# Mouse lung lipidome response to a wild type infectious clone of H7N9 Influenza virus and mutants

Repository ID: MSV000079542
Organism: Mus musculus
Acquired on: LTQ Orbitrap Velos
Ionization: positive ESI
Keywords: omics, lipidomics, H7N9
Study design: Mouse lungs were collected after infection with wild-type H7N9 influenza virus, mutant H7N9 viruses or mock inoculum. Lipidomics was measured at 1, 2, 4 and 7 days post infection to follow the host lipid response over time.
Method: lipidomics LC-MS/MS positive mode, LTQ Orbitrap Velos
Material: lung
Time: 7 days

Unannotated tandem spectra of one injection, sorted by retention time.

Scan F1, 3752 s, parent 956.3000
237.0452 (int. 5)
238.1509 (int. 4)
239.0277 (int. 4)
685.3192 (int. 2)
844.4733 (int. 2)
899.5592 (int. 62)
900.5449 (int. 76)
905.6765 (int. 2)
906.5164 (int. 11)
907.3370 (int. 100)

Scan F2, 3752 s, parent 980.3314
221.1622 (int. 11)
281.1203 (int. 24)
341.2199 (int. 23)
355.0634 (int. 20)
429.1240 (int. 60)
503.1723 (int. 70)
599.6360 (int. 24)
600.5663 (int. 24)
603.3192 (int. 8)
628.6554 (int. 8)
734.5658 (int. 10)
764.9717 (int. 14)
772.2903 (int. 9)
832.7684 (int. 11)
839.6219 (int. 10)
849.7034 (int. 8)
903.3463 (int. 100)
921.2917 (int. 11)
922.0500 (int. 18)
944.0778 (int. 8)
962.0012 (int. 46)
963.1650 (int. 71)

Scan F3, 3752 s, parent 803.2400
183.9828 (int. 100)
185.0213 (int. 11)
355.0873 (int. 7)
356.1247 (int. 5)
371.1005 (int. 8)
372.1613 (int. 6)
414.3147 (int. 3)
429.0980 (int. 3)
430.1022 (int. 3)
504.2793 (int. 3)
660.7844 (int. 3)
661.6073 (int. 25)
662.6450 (int. 11)
678.7261 (int. 4)
679.7185 (int. 9)
680.6329 (int. 3)
743.5457 (int. 4)
744.6823 (int. 12)
759.6241 (int. 54)
760.5916 (int. 28)
784.6306 (int. 7)
785.7275 (int. 4)

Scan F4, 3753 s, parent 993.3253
239.1530 (int. 19)
494.3103 (int. 18)
642.2809 (int. 28)
655.4977 (int. 20)
771.2094 (int. 22)
776.1816 (int. 35)
784.7317 (int. 19)
810.8599 (int. 32)
811.9570 (int. 26)
832.6456 (int. 17)
833.3274 (int. 18)
866.4474 (int. 19)
870.8022 (int. 17)
881.2423 (int. 20)
888.5068 (int. 18)
891.4625 (int. 22)
893.8900 (int. 21)
900.9695 (int. 24)
905.7170 (int. 27)
934.8040 (int. 19)
976.0442 (int. 42)
977.0164 (int. 100)

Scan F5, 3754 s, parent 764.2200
149.0449 (int. 7)
151.0419 (int. 5)
184.0733 (int. 100)
185.0770 (int. 14)
223.0812 (int. 4)
281.0518 (int. 3)
283.0489 (int. 7)
284.0489 (int. 3)
301.0590 (int. 8)
302.0601 (int. 4)
303.0570 (int. 4)
343.0152 (int. 4)
357.0677 (int. 4)
359.0638 (int. 3)
361.0269 (int. 5)
362.0268 (int. 3)
363.0248 (int. 4)
417.0341 (int. 3)
418.0334 (int. 3)
419.0333 (int. 5)
420.0315 (int. 3)
433.0858 (int. 3)

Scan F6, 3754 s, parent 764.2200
184.0040 (int. 100)
185.0500 (int. 18)
281.0223 (int. 25)
282.0004 (int. 22)
283.0051 (int. 65)
284.0308 (int. 39)
285.0178 (int. 39)
285.9932 (int. 10)
343.1069 (int. 12)
344.0756 (int. 9)
357.1001 (int. 11)
431.0981 (int. 21)
432.1223 (int. 22)
433.0756 (int. 37)
434.0471 (int. 19)
435.0819 (int. 13)
505.1350 (int. 21)
506.1614 (int. 36)
507.1218 (int. 73)
508.1107 (int. 42)
509.1117 (int. 47)
764.2290 (int. 31)

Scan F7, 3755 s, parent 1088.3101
281.2341 (int. 30)
282.1374 (int. 30)
343.0532 (int. 38)
355.1892 (int. 33)
357.0949 (int. 88)
371.1981 (int. 27)
431.2800 (int. 26)
432.2209 (int. 35)
437.3293 (int. 27)
445.2013 (int. 36)
447.2177 (int. 38)
460.3510 (int. 31)
572.3683 (int. 24)
697.6483 (int. 25)
903.9409 (int. 29)
952.5861 (int. 30)
1025.2108 (int. 42)
1028.2693 (int. 35)
1053.2811 (int. 30)
1056.4484 (int. 26)
1070.0547 (int. 100)
1071.3116 (int. 28)

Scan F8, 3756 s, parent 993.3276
615.6846 (int. 16)
627.5374 (int. 19)
681.5199 (int. 19)
684.2462 (int. 18)
709.5566 (int. 16)
712.1561 (int. 27)
726.2773 (int. 17)
728.2721 (int. 18)
786.1146 (int. 23)
809.7930 (int. 27)
810.7166 (int. 48)
811.7241 (int. 34)
865.1472 (int. 22)
869.7513 (int. 26)
879.9293 (int. 24)
898.9456 (int. 15)
900.8961 (int. 16)
906.0540 (int. 20)
932.0820 (int. 18)
934.9056 (int. 30)
975.1549 (int. 34)
975.9243 (int. 100)

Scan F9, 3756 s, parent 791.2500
184.0101 (int. 100)
184.9828 (int. 32)
186.0075 (int. 17)
322.3096 (int. 2)
605.5491 (int. 21)
649.5349 (int. 14)
650.6151 (int. 6)
732.5619 (int. 3)
747.5911 (int. 11)
748.6256 (int. 5)
772.7198 (int. 16)
773.6342 (int. 4)

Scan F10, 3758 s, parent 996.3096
250.9439 (int. 9)
266.9953 (int. 12)
280.9484 (int. 26)
325.0385 (int. 15)
340.9218 (int. 41)
355.0325 (int. 78)
358.3355 (int. 4)
359.0483 (int. 3)
371.0949 (int. 100)
371.9155 (int. 4)
389.2948 (int. 6)
415.1484 (int. 4)
429.0887 (int. 53)
429.9937 (int. 4)
445.0868 (int. 85)
503.1002 (int. 17)
519.1667 (int. 24)
813.7493 (int. 24)
872.9641 (int. 5)
936.8746 (int. 5)
952.1279 (int. 3)
977.9474 (int. 6)

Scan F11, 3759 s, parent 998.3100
267.0255 (int. 32)
281.0646 (int. 30)
298.1040 (int. 20)
341.0045 (int. 58)
342.0370 (int. 20)
355.0364 (int. 77)
356.1196 (int. 42)
357.0239 (int. 46)
371.0297 (int. 97)
372.1172 (int. 72)
373.1354 (int. 75)
429.0560 (int. 56)
431.1902 (int. 37)
445.1463 (int. 100)
446.1378 (int. 55)
447.2304 (int. 100)
521.2407 (int. 19)
814.8243 (int. 22)
815.9453 (int. 19)
836.7821 (int. 27)
939.3822 (int. 21)
979.9412 (int. 29)

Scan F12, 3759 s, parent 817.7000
124.9999 (int. 3)
184.0734 (int. 100)
185.0771 (int. 22)
186.0778 (int. 11)

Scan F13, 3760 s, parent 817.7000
184.0170 (int. 100)
185.0182 (int. 25)
186.0147 (int. 9)
676.6134 (int. 2)
757.6348 (int. 4)
758.6250 (int. 3)
774.5597 (int. 3)
798.8323 (int. 8)
799.7482 (int. 16)

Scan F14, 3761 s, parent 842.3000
124.9999 (int. 4)
184.0733 (int. 100)
185.0770 (int. 15)
186.0779 (int. 3)
767.3633 (int. 2)

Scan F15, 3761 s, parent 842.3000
184.0218 (int. 88)
184.9482 (int. 13)
185.9928 (int. 4)
630.7238 (int. 4)
655.7222 (int. 10)
656.6050 (int. 100)
657.5953 (int. 78)
658.5234 (int. 5)
686.6534 (int. 4)
749.4370 (int. 4)
756.5985 (int. 10)
782.6661 (int. 17)
783.7096 (int. 14)
787.5601 (int. 4)
794.7059 (int. 4)
812.1714 (int. 5)
813.7314 (int. 6)
814.7656 (int. 5)
823.7280 (int. 22)
824.6328 (int. 9)
832.5950 (int. 4)
833.6083 (int. 4)

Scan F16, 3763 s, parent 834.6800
446.3939 (int. 6)
649.6261 (int. 5)
652.6808 (int. 5)
747.6095 (int. 2)
774.6632 (int. 5)
775.6875 (int. 7)
776.6881 (int. 100)

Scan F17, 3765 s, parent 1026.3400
340.9836 (int. 22)
357.0164 (int. 48)
371.1557 (int. 24)
371.9904 (int. 26)
373.0945 (int. 18)
402.2149 (int. 20)
418.3805 (int. 18)
433.3874 (int. 34)
445.0063 (int. 28)
447.1181 (int. 37)
503.3589 (int. 17)
519.3644 (int. 25)
819.7172 (int. 23)
841.8708 (int. 17)
965.7085 (int. 18)
966.8639 (int. 18)
967.8973 (int. 31)
996.6606 (int. 18)
998.8188 (int. 18)
1008.0560 (int. 45)
1009.0684 (int. 100)
1009.9806 (int. 17)

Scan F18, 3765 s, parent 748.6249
184.0140 (int. 100)
184.9779 (int. 2)
364.2363 (int. 16)
385.3328 (int. 6)
607.5763 (int. 10)
730.5905 (int. 4)

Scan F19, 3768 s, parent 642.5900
262.2594 (int. 3)
283.2349 (int. 2)
339.2548 (int. 14)
340.2555 (int. 31)
341.2956 (int. 38)
342.2870 (int. 36)
343.2583 (int. 22)
355.2912 (int. 3)
369.2782 (int. 4)
383.3895 (int. 2)
397.3752 (int. 3)
579.5084 (int. 5)
605.5925 (int. 3)
606.6501 (int. 4)
607.5875 (int. 100)
608.5015 (int. 3)
623.6866 (int. 5)
624.6661 (int. 21)
625.5883 (int. 91)
626.5647 (int. 2)

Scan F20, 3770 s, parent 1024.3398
340.9996 (int. 21)
355.2678 (int. 30)
371.2415 (int. 29)
372.4037 (int. 29)
402.4407 (int. 23)
417.4811 (int. 34)
433.3051 (int. 61)
434.4311 (int. 26)
447.3240 (int. 27)
448.3763 (int. 21)
461.3930 (int. 22)
740.6958 (int. 22)
784.3450 (int. 26)
838.8124 (int. 32)
925.9691 (int. 28)
965.4082 (int. 49)
966.8624 (int. 21)
993.0260 (int. 21)
993.8826 (int. 20)
994.9211 (int. 25)
1006.9510 (int. 100)
1008.1385 (int. 84)

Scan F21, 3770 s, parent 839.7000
184.0101 (int. 28)
654.6248 (int. 18)
655.7476 (int. 4)
698.7140 (int. 6)
778.7374 (int. 11)
779.6985 (int. 100)
780.6779 (int. 36)
792.6418 (int. 3)
821.8107 (int. 7)

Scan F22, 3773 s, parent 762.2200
184.0047 (int. 100)
185.0760 (int. 4)
281.0025 (int. 15)
282.0017 (int. 9)
283.0176 (int. 23)
284.0312 (int. 8)
285.0012 (int. 3)
342.9814 (int. 4)
357.1041 (int. 4)
358.1635 (int. 2)
429.1757 (int. 3)
430.0992 (int. 4)
431.0614 (int. 11)
432.0813 (int. 7)
433.1246 (int. 8)
504.1139 (int. 5)
505.1401 (int. 22)
506.0948 (int. 13)
507.1239 (int. 19)
577.6013 (int. 3)
663.5099 (int. 4)
745.1396 (int. 4)

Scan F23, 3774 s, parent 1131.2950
267.0661 (int. 39)
267.9353 (int. 19)
281.0645 (int. 31)
282.0658 (int. 18)
340.9763 (int. 53)
342.1021 (int. 19)
342.9711 (int. 21)
355.0486 (int. 94)
356.0197 (int. 46)
357.0781 (int. 39)
371.0422 (int. 100)
372.0903 (int. 35)
373.0579 (int. 42)
429.0433 (int. 41)
430.0698 (int. 27)
431.1230 (int. 29)
445.2169 (int. 64)
446.1266 (int. 55)
447.1624 (int. 55)
519.2172 (int. 29)
520.1626 (int. 17)
1114.2142 (int. 21)

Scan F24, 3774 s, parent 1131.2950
251.8445 (int. 7)
266.9666 (int. 32)
267.9881 (int. 15)
281.0063 (int. 26)
281.9761 (int. 11)
299.0821 (int. 8)
341.0674 (int. 48)
342.0430 (int. 16)
355.0220 (int. 90)
356.0730 (int. 37)
371.0917 (int. 73)
372.1323 (int. 54)
416.0865 (int. 8)
429.0439 (int. 32)
430.0550 (int. 38)
445.1443 (int. 100)
446.1650 (int. 38)
503.1611 (int. 18)
504.1896 (int. 19)
519.1901 (int. 25)
520.1903 (int. 14)
593.2052 (int. 8)

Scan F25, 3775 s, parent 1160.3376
267.0367 (int. 9)
281.1394 (int. 10)
282.0379 (int. 6)
324.9886 (int. 5)
341.0287 (int. 12)
342.1046 (int. 9)
355.0887 (int. 42)
356.0552 (int. 23)
371.2290 (int. 7)
429.1243 (int. 59)
430.1041 (int. 34)
445.1621 (int. 4)
446.1432 (int. 3)
503.2250 (int. 17)
504.1730 (int. 15)
519.1651 (int. 3)
577.1489 (int. 4)
578.2179 (int. 3)
1110.7129 (int. 9)
1111.7103 (int. 23)
1112.3523 (int. 100)
1126.3589 (int. 34)

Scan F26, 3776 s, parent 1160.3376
250.9646 (int. 3)
267.1005 (int. 7)
281.0817 (int. 17)
324.9706 (int. 4)
341.1175 (int. 25)
355.0788 (int. 62)
371.1122 (int. 11)
415.1133 (int. 3)
429.0848 (int. 75)
429.9875 (int. 3)
445.2283 (int. 7)
503.1558 (int. 31)
519.2792 (int. 3)
577.1708 (int. 7)
651.1117 (int. 6)
815.3351 (int. 3)
873.1256 (int. 5)
1095.3275 (int. 4)
1110.3284 (int. 21)
1111.2921 (int. 100)
1124.4058 (int. 4)
1125.3658 (int. 40)

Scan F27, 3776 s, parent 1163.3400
267.0851 (int. 3)
281.0655 (int. 10)
282.0461 (int. 6)
341.0001 (int. 7)
342.0282 (int. 5)
354.9930 (int. 23)
356.0283 (int. 22)
357.0169 (int. 11)
371.0509 (int. 5)
429.0503 (int. 22)
430.1584 (int. 19)
431.1334 (int. 18)
432.1882 (int. 5)
447.1938 (int. 6)
503.0186 (int. 5)
504.1167 (int. 8)
505.2141 (int. 7)
1097.5337 (int. 4)
1112.6141 (int. 6)
1114.2450 (int. 100)
1127.3322 (int. 4)
1128.2833 (int. 37)

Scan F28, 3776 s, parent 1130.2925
248.9864 (int. 4)
251.0428 (int. 11)
265.1099 (int. 3)
266.9950 (int. 25)
281.0168 (int. 28)
324.9782 (int. 13)
326.9456 (int. 4)
341.0023 (int. 53)
355.0706 (int. 100)
356.1415 (int. 2)
359.1222 (int. 2)
371.0877 (int. 86)
415.2153 (int. 5)
429.1078 (int. 65)
430.1378 (int. 4)
444.1697 (int. 3)
445.1442 (int. 75)
503.1147 (int. 16)
519.1426 (int. 22)
593.1095 (int. 2)

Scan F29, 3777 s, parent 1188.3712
266.9645 (int. 11)
281.0015 (int. 27)
282.0829 (int. 9)
324.9998 (int. 11)
341.0173 (int. 38)
342.0404 (int. 17)
355.0476 (int. 100)
356.0287 (int. 43)
371.1010 (int. 10)
372.1461 (int. 10)
429.0798 (int. 79)
430.1313 (int. 51)
445.1294 (int. 12)
446.1971 (int. 10)
503.1121 (int. 25)
504.1478 (int. 22)
577.0544 (int. 9)
578.0317 (int. 9)
651.2643 (int. 12)
1111.7251 (int. 22)
1112.3514 (int. 43)
1126.3903 (int. 31)

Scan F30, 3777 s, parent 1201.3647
281.1192 (int. 20)
355.0983 (int. 21)
503.4019 (int. 19)
545.5981 (int. 16)
680.6837 (int. 23)
739.9342 (int. 14)
814.5525 (int. 37)
845.9243 (int. 24)
859.4110 (int. 26)
862.5245 (int. 30)
863.1385 (int. 14)
878.8900 (int. 29)
900.7533 (int. 22)
904.0336 (int. 17)
920.7795 (int. 30)
925.0353 (int. 23)
932.8860 (int. 27)
1048.2318 (int. 15)
1114.1809 (int. 22)
1143.6072 (int. 41)
1184.3483 (int. 100)
1185.0535 (int. 32)
